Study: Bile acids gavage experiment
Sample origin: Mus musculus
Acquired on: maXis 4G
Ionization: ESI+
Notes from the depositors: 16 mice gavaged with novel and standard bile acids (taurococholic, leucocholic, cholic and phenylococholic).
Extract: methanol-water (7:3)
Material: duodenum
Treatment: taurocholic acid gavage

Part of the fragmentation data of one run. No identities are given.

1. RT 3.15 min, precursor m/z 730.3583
102.0600:16 147.0770:14 173.0957:12 187.0727:16 199.1099:12 201.1253:15 213.1599:15 215.1394:100 217.1203:16 226.1178:15 228.1331:16 229.1190:16 229.1556:46 230.1127:32 242.1508:17 243.1357:27 244.1271:19 274.1047:32 300.1566:13 314.1374:13 314.1712:13 326.1671:22 344.1780:20 359.1929:19 387.1891:23 403.1410:17 516.2291:36 560.2496:16

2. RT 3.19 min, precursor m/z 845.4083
86.1026:9 171.1159:9 189.1289:9 203.1069:8 213.0883:9 214.1140:8 229.1537:8 244.1274:9 303.0948:10 315.1622:9 343.1616:8 373.2095:70 374.1385:34 374.2119:11 375.1389:9 376.1249:8 413.1714:10 473.2010:12 486.2180:8 502.2419:8 506.2217:10 530.2442:30 656.2899:12 730.3601:10 842.4622:11 842.4990:10 843.4445:19 845.4085:100

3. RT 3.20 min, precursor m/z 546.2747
84.0866:23 86.1015:30 120.0857:23 129.1041:39 136.0785:25 143.1219:39 147.0804:24 155.0845:32 156.0810:28 157.1350:42 159.0905:27 173.1291:46 185.1308:62 185.1635:23 187.1084:56 197.1295:23 198.0861:24 201.1249:100 213.0869:35 215.1403:65 217.1193:28 228.1340:30 229.1215:40 229.1542:38 231.0996:27 242.1499:21 243.1354:31 300.1565:34

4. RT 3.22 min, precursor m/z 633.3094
86.1008:22 129.1071:27 143.1208:23 147.0771:19 159.0779:15 171.1146:18 187.0701:22 187.1078:29 189.0856:13 197.1272:17 201.1206:28 214.1609:15 215.1404:33 217.0829:41 227.1022:13 229.1147:19 242.1477:16 243.1076:16 243.1336:40 244.1307:14 244.1661:14 247.1278:28 263.1360:14 274.1024:100 286.1381:13 302.1141:14 359.1886:24 387.1841:31

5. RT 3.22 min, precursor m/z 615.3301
120.0841:8 129.1074:15 143.1206:40 171.1152:22 173.1284:9 185.0909:9 187.1107:12 197.1311:11 199.1097:8 201.0909:8 201.1247:24 213.0885:11 215.1381:15 217.1181:100 218.1203:10 223.1102:13 227.1031:11 229.1214:13 229.1567:13 242.1492:8 243.1363:12 244.1293:8 257.1237:9 270.1116:9 284.1971:9 286.1377:10 314.1370:13 332.1435:16

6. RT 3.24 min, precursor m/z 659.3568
173.1300:21 185.0936:16 187.1091:30 189.1251:14 199.1091:25 201.1248:35 215.1026:9 215.1410:41 227.1027:100 228.1030:21 229.1181:13 229.1580:18 233.1498:13 243.1354:22 244.1269:17 270.1809:13 272.1586:9 304.1485:31 312.1932:10 340.1843:57 353.2151:25 354.2256:11 371.2293:12 441.2323:16 452.2847:10 459.2451:90 460.2456:23 474.2353:12

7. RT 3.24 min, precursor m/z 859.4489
187.1082:12 215.1400:21 227.1752:13 229.1537:17 244.0948:14 244.1322:13 260.1616:17 358.1717:13 373.2429:15 387.2216:12 388.1424:20 414.1920:15 484.2060:24 487.2131:17 488.2372:23 501.2262:48 502.2317:14 555.2883:13 582.2871:15 583.2746:26 597.2930:12 600.2940:51 614.3188:21 696.3606:16 713.3890:31 714.3831:17 857.4902:12 859.4509:100

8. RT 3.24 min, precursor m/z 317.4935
84.0851:31 86.1007:53 110.0746:100 111.0772:10 120.0834:38 129.1054:40 130.0911:17 131.0849:20 132.0876:10 132.1036:12 136.0790:12 143.1183:17 147.1160:26 156.0786:45 157.1357:70 166.0642:11 171.1138:13 173.1264:11 175.1224:16 181.1085:9 184.1135:12 195.0789:10 199.1837:10 201.1270:20 209.1012:27 227.1198:16 244.1663:12 251.1519:10

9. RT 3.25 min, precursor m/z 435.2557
84.0848:10 86.1011:21 110.0756:17 129.1043:21 136.0791:19 147.1141:16 155.0837:23 171.1133:12 185.1660:100 186.1239:17 186.1708:13 187.1069:10 199.1097:25 201.1252:14 203.1244:11 204.1333:19 213.1591:17 215.1419:12 219.0799:11 227.1026:36 243.1286:9 254.1514:10 301.1477:17 318.1763:31 329.1767:13 340.1875:13 414.2306:10 431.2567:22

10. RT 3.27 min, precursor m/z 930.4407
213.1316:13 215.1407:28 228.1086:14 229.1572:11 235.1058:12 243.1304:12 244.1282:12 286.1723:25 359.2281:12 426.2227:12 429.1848:12 457.1661:11 470.2582:14 516.2480:13 602.2571:39 620.2155:17 632.3159:13 645.2645:15 670.3110:22 689.3043:26 744.3708:14 783.3743:11 784.3889:14 927.3742:12 927.4649:17 928.4285:20 928.4906:41 930.4414:100

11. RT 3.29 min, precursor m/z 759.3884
129.1043:14 201.1211:15 215.1368:29 229.1523:16 241.0867:13 243.1333:33 244.1341:16 254.1516:13 259.0951:17 300.1541:12 326.1693:13 343.1599:12 344.1824:13 354.1653:18 369.1763:33 370.1793:17 372.1757:18 429.1961:14 442.2250:15 443.2486:16 482.2588:18 498.2658:11 501.2262:15 514.2816:13 571.3073:100 572.3096:28 757.4103:16 759.3928:27

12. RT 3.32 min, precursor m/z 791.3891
129.1052:10 136.0767:6 183.1500:32 186.1267:16 211.1440:47 212.1458:7 214.1209:22 215.1390:7 226.1169:5 228.1343:5 229.1549:5 244.1281:6 293.1120:22 294.1135:5 311.1699:22 312.1725:7 368.1428:24 369.1445:7 374.2067:32 375.2123:7 424.2524:16 503.2480:23 504.2544:5 578.2811:100 579.2858:37 580.2872:8 587.3192:11 716.3661:5

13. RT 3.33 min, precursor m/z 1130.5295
204.0901:11 341.2159:12 373.2461:9 474.2569:9 503.2390:10 527.2917:13 529.2366:8 599.2869:8 602.3009:13 603.3181:8 606.2603:9 611.2673:11 628.2875:17 629.3065:9 685.3160:10 791.3821:11 871.3724:8 871.4359:8 872.3941:10 895.4501:8 942.4238:12 1028.5323:8 1055.4979:22 1056.5234:25 1057.5254:8 1127.5594:8 1128.5491:9 1130.5376:100

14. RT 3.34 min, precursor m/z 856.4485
147.0817:7 187.1086:16 229.1549:50 314.1450:7 315.1614:7 330.1377:8 339.2017:9 340.1869:8 341.2119:9 357.2117:8 399.2286:7 414.2366:13 415.2298:25 425.2140:8 443.2238:34 444.2269:10 500.2444:16 517.2739:15 600.2994:8 601.3236:8 610.2906:31 611.2877:25 612.2820:9 628.3054:100 629.3096:34 630.3120:13 854.4228:7 856.4528:100

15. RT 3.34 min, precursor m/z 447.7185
86.1018:26 110.0759:45 120.0839:24 129.1046:26 136.0799:22 143.1218:32 155.0836:37 167.0952:24 173.0938:21 178.0603:17 185.0919:18 187.1090:29 187.1458:20 195.0886:83 201.0894:36 201.1260:26 202.0846:22 203.1075:15 215.1374:24 229.1541:41 243.1350:14 244.1305:75 245.1313:21 245.1861:43 263.1393:28 279.1345:100 308.1725:25 423.2000:18

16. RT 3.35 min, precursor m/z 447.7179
86.1013:28 110.0739:31 120.0838:30 129.1047:24 136.0787:16 143.1193:17 155.0832:37 156.0782:16 167.0943:22 173.0945:44 173.1297:24 175.1109:18 185.0941:30 187.1090:17 195.0888:100 199.1820:25 201.0894:38 201.1245:24 203.1037:29 215.1385:28 229.1207:16 229.1531:50 244.1297:92 245.1857:51 263.1370:21 279.1331:50 298.1722:17 308.1746:23

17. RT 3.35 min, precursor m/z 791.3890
183.1506:40 186.1254:25 201.1256:7 211.1434:52 212.1460:6 214.1206:23 229.1505:10 230.1159:8 243.1362:8 244.1294:6 263.1365:8 272.1619:6 284.1248:6 293.1107:23 311.1710:16 368.1429:30 374.2086:16 375.2136:8 424.2555:13 463.2186:9 492.2144:7 503.2522:18 504.2463:7 578.2786:100 579.2829:30 587.3135:6 789.4228:6 791.3965:16

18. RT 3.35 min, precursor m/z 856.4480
129.1072:10 173.1297:12 186.0911:11 201.1229:11 228.1317:11 229.1183:16 229.1542:56 230.1561:12 244.1273:11 330.1407:12 339.2028:9 357.2128:11 358.2096:9 414.2401:10 415.2336:20 425.2137:10 443.2219:36 472.2485:11 500.2453:20 517.2689:24 518.2678:10 600.3110:29 610.2950:47 611.2838:24 612.2924:12 628.3022:100 629.3077:41 856.4550:83

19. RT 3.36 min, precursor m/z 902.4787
120.0851:13 215.1413:10 229.1555:9 231.0985:8 243.1329:7 244.1273:7 279.1692:31 280.1689:7 304.1502:35 305.1506:7 344.1750:11 357.2139:9 375.1870:28 397.2116:16 415.2177:25 441.2397:10 468.2487:17 486.2531:38 510.2834:10 528.3055:32 529.3066:10 571.3451:10 581.3342:14 599.3372:100 600.3391:38 899.4816:7 900.5050:7 902.4806:36

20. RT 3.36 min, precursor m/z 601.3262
86.1024:34 129.1057:47 143.1192:31 147.0784:35 183.1518:37 185.1642:42 187.1063:67 187.1463:32 197.1309:62 199.1091:56 199.1803:35 201.1227:70 213.0895:40 215.1398:100 227.1024:60 228.1346:41 229.1235:39 229.1539:39 231.0991:47 240.1334:36 242.1512:47 243.1318:90 244.1325:37 254.1441:32 300.1557:37 328.1958:32 397.2055:32 487.2395:34

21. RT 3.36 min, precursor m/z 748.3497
86.1021:4 136.0783:22 147.0788:5 173.1316:5 185.0943:4 185.1286:4 187.1451:4 201.1274:4 212.1385:4 215.1377:6 229.1203:6 229.1551:6 243.1308:5 245.1848:4 261.1217:4 272.1597:7 286.1747:17 302.1421:4 308.1972:7 366.1251:10 371.1909:4 383.2277:100 384.2282:30 401.2179:4 404.1417:8 463.1808:9 746.4036:9 748.3484:8

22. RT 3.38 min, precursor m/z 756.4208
187.1124:10 197.1270:34 213.1590:9 215.1373:21 228.1346:10 229.1152:15 229.1552:18 240.1353:10 244.1321:10 255.1052:10 272.1603:100 273.1613:10 282.1795:11 284.1277:10 340.1995:11 368.1940:38 371.2202:21 386.2024:14 413.2153:11 439.2578:24 440.2511:10 457.2779:32 458.2777:11 467.2582:69 468.2588:22 485.2693:44 486.2686:12 756.4217:23

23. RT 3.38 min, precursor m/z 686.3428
159.1143:16 187.1071:26 203.1002:27 213.1631:17 215.1419:24 229.1564:51 230.1157:41 242.1156:22 243.1363:18 244.1272:22 257.1175:19 260.1251:42 261.1377:30 270.1811:17 326.1709:16 341.2091:16 342.2364:27 345.2131:34 373.2081:38 388.1801:41 442.2330:19 471.2592:17 472.2372:23 472.2731:29 500.2696:100 501.2783:18 683.3577:19 684.3796:25

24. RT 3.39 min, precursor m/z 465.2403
86.1021:29 110.0757:60 120.0846:100 129.1058:47 130.0535:23 136.0787:38 143.1207:29 147.0790:23 156.0797:29 157.1371:25 166.0889:21 171.1158:26 175.1210:30 185.1298:18 187.1094:24 187.1434:25 201.1230:38 212.1017:26 213.0882:19 215.1387:29 229.1181:73 229.1536:22 235.1093:53 237.1207:71 243.1344:35 263.1032:40 277.1199:21 295.1280:19

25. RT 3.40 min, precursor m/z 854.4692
187.1090:8 200.1052:7 215.1386:9 228.1335:9 229.1158:8 229.1518:8 341.2200:8 356.1941:8 425.1747:9 427.2212:11 443.2217:9 452.2505:7 527.2921:13 538.2606:25 539.2600:8 555.2874:39 556.2903:13 623.3442:9 624.3547:9 628.2932:16 629.3119:7 640.3749:18 651.3401:34 652.3454:11 668.3735:100 669.3731:33 670.3597:12 854.4774:36

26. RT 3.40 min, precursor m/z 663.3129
129.1063:23 187.1097:32 201.1235:24 215.1389:32 217.1226:25 229.1142:24 229.1515:17 230.0764:19 230.1142:24 245.0780:20 263.1378:100 264.1408:25 279.1341:19 286.1752:24 332.1580:27 358.1352:46 378.1546:17 403.1463:24 404.1897:19 447.2221:43 448.2242:22 459.2191:17 532.2659:17 544.2125:17 628.3433:47 629.3425:33 660.3569:33 661.3309:40

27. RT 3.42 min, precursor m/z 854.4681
187.1081:14 201.0896:9 226.1178:10 228.1296:13 229.1563:13 244.1240:10 328.1585:9 356.1913:13 392.1589:8 425.1838:10 444.2042:9 509.2701:17 510.2703:16 527.2914:16 528.2883:8 537.2711:8 538.2609:33 555.2842:68 556.2877:11 628.3002:12 640.3828:11 641.3488:17 651.3483:35 652.3395:14 668.3726:100 669.3746:35 670.3381:18 854.4778:39

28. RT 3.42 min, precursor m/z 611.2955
86.1012:8 129.1050:7 147.0798:5 155.0823:10 173.1258:5 186.0898:7 187.1081:5 197.1314:5 199.1816:4 201.1221:5 203.1013:4 213.1611:5 215.1404:23 217.1193:6 229.1187:4 229.1549:10 230.1125:7 243.1278:5 244.1285:100 245.1304:20 286.1789:5 314.1695:6 315.1705:4 344.1838:7 383.1938:5 454.2637:8 609.2949:9 611.3014:6

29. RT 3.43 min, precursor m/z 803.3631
204.0865:10 229.1560:16 244.1315:17 244.1675:11 301.1925:9 328.1893:10 384.1477:14 407.2451:9 429.2074:10 460.2006:9 483.2127:9 543.2771:10 545.2540:12 558.2488:100 559.2535:36 575.2184:17 599.2809:9 605.2751:17 617.2912:18 618.2957:9 631.3289:9 674.2971:12 675.2971:10 766.3586:9 799.4432:24 800.4250:30 800.4738:30 801.4382:59

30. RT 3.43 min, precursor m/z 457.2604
86.1026:42 110.0750:32 120.0840:21 129.1050:74 132.1064:22 136.0795:53 141.1053:22 143.1191:20 147.1150:22 156.0791:23 171.1142:32 173.0946:33 185.1648:18 187.1093:17 197.1277:21 199.1808:25 200.1411:33 201.1212:34 212.1073:19 213.0878:24 215.1398:33 226.1188:18 228.1336:49 229.1196:37 229.1546:100 245.1163:18 265.1156:19 272.1721:28
